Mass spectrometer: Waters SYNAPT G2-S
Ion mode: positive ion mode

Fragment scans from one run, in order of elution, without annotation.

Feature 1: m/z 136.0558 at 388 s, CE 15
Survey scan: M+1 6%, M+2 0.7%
strong (>30%): 136.0552

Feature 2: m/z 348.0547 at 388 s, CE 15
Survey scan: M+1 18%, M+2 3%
strong (>30%): 136.0566
medium (5-30%): 65.0100 97.0236 119.0325 137.0581 174.8723 204.8346 218.9097 223.9879 240.8404 262.9309 286.7874 290.8361 313.8538 315.7848
weak (<5%): 204.8233

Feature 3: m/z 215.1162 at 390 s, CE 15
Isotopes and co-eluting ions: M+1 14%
strong (>30%): 113.0524 118.9175 136.9255 140.1352 171.8318 215.1152
medium (5-30%): 57.9299 58.0535 86.0381 94.9146 113.8807 133.1716 170.1457 174.0391 179.2282 190.9644

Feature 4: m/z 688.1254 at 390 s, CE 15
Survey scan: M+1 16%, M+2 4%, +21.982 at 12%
strong (>30%): 261.1146
medium (5-30%): 136.0564 262.1182 348.0550 688.1268
weak (<5%): 70.0253 88.0176 119.0303 124.0703 124.1005 132.0432 137.0511 142.0834 184.0929 205.1027 206.2482 213.8069 227.0519 243.1040 250.0854 255.0742 260.7856 309.2592 344.9229 387.2632 428.0227 513.7697 554.0773

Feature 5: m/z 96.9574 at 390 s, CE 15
strong (>30%): 75.5815

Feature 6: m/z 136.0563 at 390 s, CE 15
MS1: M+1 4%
strong (>30%): 79.2756
medium (5-30%): 96.9545

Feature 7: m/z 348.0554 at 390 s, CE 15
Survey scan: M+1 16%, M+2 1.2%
strong (>30%): 136.0548 204.8312 206.8352 214.0605 232.8616 250.0764 254.9299 259.8194 295.9640 333.2083
medium (5-30%): 204.8210 250.0716 250.0975 266.8192 309.7829 328.9851

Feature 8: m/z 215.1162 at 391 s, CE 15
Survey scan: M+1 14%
strong (>30%): 136.9341 140.9071 176.9808 215.1181
medium (5-30%): 96.9585 136.9271 155.0665 175.1394 196.0674

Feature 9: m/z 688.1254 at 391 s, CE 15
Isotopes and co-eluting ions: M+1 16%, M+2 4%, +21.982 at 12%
strong (>30%): 261.1151
medium (5-30%): 136.0567 142.0821 160.0524 184.0884 262.1174 348.0520 348.0591 349.0598 521.5144 688.1227 688.1357
weak (<5%): 98.0180 113.0560 115.0307 125.0657 132.0440 142.0786 159.0498 175.0476 184.0958 188.0328 244.1147 341.0751 349.0459 357.1313 627.1277 673.1838

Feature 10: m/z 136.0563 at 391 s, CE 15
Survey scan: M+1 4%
strong (>30%): 78.0322

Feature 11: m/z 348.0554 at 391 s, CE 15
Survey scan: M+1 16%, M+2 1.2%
strong (>30%): 119.0286 136.0527 136.0569 173.0705 204.8250 208.8493
medium (5-30%): 137.0547 166.9820 178.0659 204.8194 248.1574 250.8342 270.8371

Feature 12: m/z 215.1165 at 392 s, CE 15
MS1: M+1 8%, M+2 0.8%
strong (>30%): 55.0179 95.8982 110.0538 112.9492 133.0800 136.9392 141.8615 156.9529 174.0493 197.0734 203.9691 215.1139 215.1202
medium (5-30%): 127.0460 144.0739 197.0280 200.9985

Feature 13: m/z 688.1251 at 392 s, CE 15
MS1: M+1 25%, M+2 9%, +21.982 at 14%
strong (>30%): 261.1151
medium (5-30%): 130.0796 136.0576 159.0499 243.1070 263.1174 348.0547 348.0635 437.1614 688.1202
weak (<5%): 95.0445 99.0507 114.0336 132.0438 136.0528 137.0539 157.0380 184.0885 214.8513 261.8561 262.1163 263.1068 298.1859 349.0536 357.1352 375.9991 553.9178 667.8909

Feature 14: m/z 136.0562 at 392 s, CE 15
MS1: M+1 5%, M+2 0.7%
strong (>30%): 120.8578 133.4106

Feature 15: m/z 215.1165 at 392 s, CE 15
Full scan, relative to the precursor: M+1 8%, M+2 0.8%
strong (>30%): 136.9268 201.0427 215.1182
medium (5-30%): 120.0503 149.0317 171.0263 199.0841 201.0697

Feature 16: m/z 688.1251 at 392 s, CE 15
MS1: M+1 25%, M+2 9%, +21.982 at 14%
strong (>30%): 261.1147
medium (5-30%): 136.0563 142.0823 262.1199 263.1100 348.0557 688.1166 688.1343
weak (<5%): 80.0304 88.0176 99.0514 114.0323 132.0466 142.0772 159.0492 159.0559 242.0792 245.1058 250.0888 263.1187 276.1487 357.1331 415.8826 532.6498 543.9141 544.7194 640.5689 678.2171

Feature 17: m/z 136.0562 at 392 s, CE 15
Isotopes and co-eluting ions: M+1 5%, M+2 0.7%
strong (>30%): 103.8253 104.6928 122.0520

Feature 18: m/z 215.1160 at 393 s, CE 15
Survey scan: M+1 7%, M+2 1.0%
strong (>30%): 68.9737 69.9851 98.9724 111.0917 116.9986 134.9353 144.9915 146.0914 171.8536 197.1261
medium (5-30%): 110.9900 118.9174 131.9241 136.9250 160.1052 215.1170

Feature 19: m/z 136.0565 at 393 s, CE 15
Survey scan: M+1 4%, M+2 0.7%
strong (>30%): 98.9564 119.0332 134.3025

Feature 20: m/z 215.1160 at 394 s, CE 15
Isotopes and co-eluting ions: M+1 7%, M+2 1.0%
strong (>30%): 118.9180 140.9199 150.0721 173.0745 215.1155
medium (5-30%): 157.8809

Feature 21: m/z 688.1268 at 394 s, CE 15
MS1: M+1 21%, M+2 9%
strong (>30%): 136.0571 261.1122 261.1173 262.1185 348.0588
medium (5-30%): 88.0175 132.0435 142.0804 144.0607 157.0256 184.0901 243.1039 261.2460 262.2195 263.1069 263.1153 318.9542 348.0429 349.0632 389.0538 674.8301 688.1306
weak (<5%): 119.0297 197.1065 232.0678 429.5014 467.0191 634.0046

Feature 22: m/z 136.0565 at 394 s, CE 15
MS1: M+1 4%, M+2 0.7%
strong (>30%): 77.7747 112.0718
medium (5-30%): 85.7018 122.0519

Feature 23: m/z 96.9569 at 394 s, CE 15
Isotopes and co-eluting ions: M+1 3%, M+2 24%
strong (>30%): 52.2246

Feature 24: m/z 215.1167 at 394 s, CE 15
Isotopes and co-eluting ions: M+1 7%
strong (>30%): 73.9412 115.8669 116.0148 116.9267 117.8417 127.9045 128.9211 129.8858 136.9267 140.8430 140.9960 142.8264 176.9113 211.1747 215.1163
medium (5-30%): 97.9907 118.9142 158.9441 195.1387

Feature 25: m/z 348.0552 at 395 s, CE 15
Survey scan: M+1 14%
strong (>30%): 136.0564 310.9653
medium (5-30%): 119.0285 153.1851 197.0272 252.8946 268.0940 301.0504 308.8241 312.0621

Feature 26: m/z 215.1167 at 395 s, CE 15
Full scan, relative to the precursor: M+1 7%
strong (>30%): 215.1158
medium (5-30%): 55.9319 118.0612 134.9379

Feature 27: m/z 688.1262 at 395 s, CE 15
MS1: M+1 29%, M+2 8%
strong (>30%): 136.0558 261.1158 348.0580
medium (5-30%): 114.0341 159.0525 175.0437 243.1058 262.1202 263.1147 688.1295
weak (<5%): 61.0084 114.0298 124.0689 132.0408 184.0885 231.1073 244.1067 244.2638 261.0901 263.1070 263.1206 317.7803 374.0568 437.0947 496.1532 512.0798 562.3079 632.8237

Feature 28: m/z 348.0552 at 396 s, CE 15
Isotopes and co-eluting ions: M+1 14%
strong (>30%): 136.0576
medium (5-30%): 132.8995 157.8907 179.8783 184.8345 193.8648 203.8286 204.8255 215.9534 217.8915 237.9897 243.9395 317.3686 331.6971 333.1087

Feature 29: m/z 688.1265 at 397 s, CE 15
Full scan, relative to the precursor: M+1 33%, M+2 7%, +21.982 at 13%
strong (>30%): 261.1151
medium (5-30%): 94.0623 132.0417 136.0565 262.1163 262.1224 348.0540 688.1274
weak (<5%): 72.0437 88.0100 90.0152 113.0547 114.0360 123.0293 137.0587 141.0583 159.0495 184.0933 231.1006 243.1032 309.1151 341.0817 349.0590 539.5485 574.4397 623.9894 677.7543 685.2860

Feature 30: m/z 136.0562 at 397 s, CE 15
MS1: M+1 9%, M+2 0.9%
strong (>30%): 136.0593

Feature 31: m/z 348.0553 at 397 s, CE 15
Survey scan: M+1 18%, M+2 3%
strong (>30%): 136.0557 137.0559 204.8275 210.0219 222.8333 246.8387 257.0531 266.9431 301.8669 331.8015 332.9571
medium (5-30%): 96.0421 209.9362 220.1316 278.2250 300.9955

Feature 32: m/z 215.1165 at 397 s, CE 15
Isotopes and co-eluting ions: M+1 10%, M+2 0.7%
strong (>30%): 112.9849 127.1259 136.9204 141.0040 215.1204
medium (5-30%): 179.0594 215.1140

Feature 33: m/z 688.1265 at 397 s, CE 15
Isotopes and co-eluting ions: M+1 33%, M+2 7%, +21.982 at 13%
strong (>30%): 261.1158
medium (5-30%): 88.0177 136.0560 262.1177 263.1159 348.0470 348.0627 428.0196 688.1235
weak (<5%): 72.0404 98.0569 136.0081 157.0347 175.0476 191.0738 243.1058 244.1102 244.9620 245.0875 250.0776 261.2615 261.8608 263.1079 349.0601 350.0565 387.9886 409.8410 504.5960

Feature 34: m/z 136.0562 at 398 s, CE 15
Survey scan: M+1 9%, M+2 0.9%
strong (>30%): 95.0278 96.9550 110.0919 136.0574

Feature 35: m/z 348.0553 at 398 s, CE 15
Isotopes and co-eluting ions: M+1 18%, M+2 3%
strong (>30%): 136.0566 204.8235 234.8938 273.7808
medium (5-30%): 111.8989 137.0436 168.9135 186.9120 192.8566 214.8284 266.8207 270.7768 338.8611 348.0571

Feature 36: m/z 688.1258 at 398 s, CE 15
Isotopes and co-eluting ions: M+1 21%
strong (>30%): 261.1165
medium (5-30%): 127.8883 136.0546 159.0499 243.1070 262.1168 348.0549 638.9694 688.1229
weak (<5%): 67.0520 115.0470 168.8330 175.0446 184.0845 207.0146 255.0650 261.2776 263.1118 263.1202 306.8157 335.6717 357.1372 365.6783 466.2997 483.9091 513.8963 515.7631 608.5877

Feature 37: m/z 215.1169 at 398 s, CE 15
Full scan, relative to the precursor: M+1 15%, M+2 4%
strong (>30%): 94.8960 100.8604 136.8900 136.9249 160.0817 168.9245 198.1339 215.1189
medium (5-30%): 118.9126 172.0788 202.0695

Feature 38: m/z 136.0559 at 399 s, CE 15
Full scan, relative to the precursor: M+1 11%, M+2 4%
strong (>30%): 80.9395 121.0865

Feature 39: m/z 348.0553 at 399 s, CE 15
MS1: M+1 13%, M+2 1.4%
strong (>30%): 135.1235 136.0580
medium (5-30%): 54.0704 81.0799 112.8957 112.9181 136.9151 188.8270 199.9074 204.8231 220.8183 250.8488 263.8684 277.7969

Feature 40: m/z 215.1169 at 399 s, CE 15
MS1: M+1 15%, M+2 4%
strong (>30%): 215.1185
medium (5-30%): 112.9626 134.0559 134.9354 158.8832

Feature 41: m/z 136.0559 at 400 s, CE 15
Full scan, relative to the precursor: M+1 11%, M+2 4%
strong (>30%): 96.9571 121.0839
medium (5-30%): 100.3623

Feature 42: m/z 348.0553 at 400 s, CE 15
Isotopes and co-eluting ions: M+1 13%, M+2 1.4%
strong (>30%): 97.0243 136.0545
medium (5-30%): 111.8850 113.8641 128.8901 137.0536 137.0583 147.0356 174.8958 183.1416 184.8201 189.8755 204.8234 205.8211 217.8664 234.8319 268.7988 270.8366 277.8843 289.8344 335.7286 340.8880

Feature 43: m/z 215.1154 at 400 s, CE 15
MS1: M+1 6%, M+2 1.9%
strong (>30%): 208.9980 215.1174
medium (5-30%): 68.8897 82.0798 93.9394 99.0250 118.9169 135.9221 136.9223 142.9684 149.8719 164.8296 174.8437 194.8526 212.1757

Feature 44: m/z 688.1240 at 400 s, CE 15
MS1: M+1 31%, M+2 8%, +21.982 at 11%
strong (>30%): 261.1152
medium (5-30%): 88.0178 136.0559 184.0896 243.1039 262.1220 348.0540 349.0576 510.7020 688.1221
weak (<5%): 72.0404 98.0288 99.0516 114.0340 141.0425 158.0195 159.0519 165.0191 244.1061 261.0291 262.1117 286.8727 318.1445 341.0051 398.3199 428.0217 442.5392 531.7529

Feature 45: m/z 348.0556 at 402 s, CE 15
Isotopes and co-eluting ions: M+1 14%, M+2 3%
strong (>30%): 136.0621
medium (5-30%): 104.9904 126.0505 184.8427 194.9691 202.8999 204.8357 206.8410 233.9136 248.9234 250.8414 266.8322 276.0792 284.8376 285.0812

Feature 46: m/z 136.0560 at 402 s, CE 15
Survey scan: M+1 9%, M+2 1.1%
strong (>30%): 94.0630 96.9594 122.0679

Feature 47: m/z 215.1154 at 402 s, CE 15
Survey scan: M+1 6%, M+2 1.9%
strong (>30%): 118.9186 154.0789

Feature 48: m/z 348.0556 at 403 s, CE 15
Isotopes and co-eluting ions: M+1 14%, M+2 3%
strong (>30%): 136.0590 136.0625
medium (5-30%): 115.9633 129.9025 130.9082 165.9079 174.8745 175.8721 190.8456 193.0871 204.8310 205.8361 214.8249 216.8516 222.8447 279.0944 285.7976 298.7959

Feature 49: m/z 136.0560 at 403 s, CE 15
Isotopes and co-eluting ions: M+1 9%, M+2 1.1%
strong (>30%): 93.0558 119.0352

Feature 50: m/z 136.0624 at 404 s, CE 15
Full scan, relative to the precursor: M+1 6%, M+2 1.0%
strong (>30%): 129.2717
medium (5-30%): 103.8840 119.0276

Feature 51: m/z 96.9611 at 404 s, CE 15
strong (>30%): 50.0524
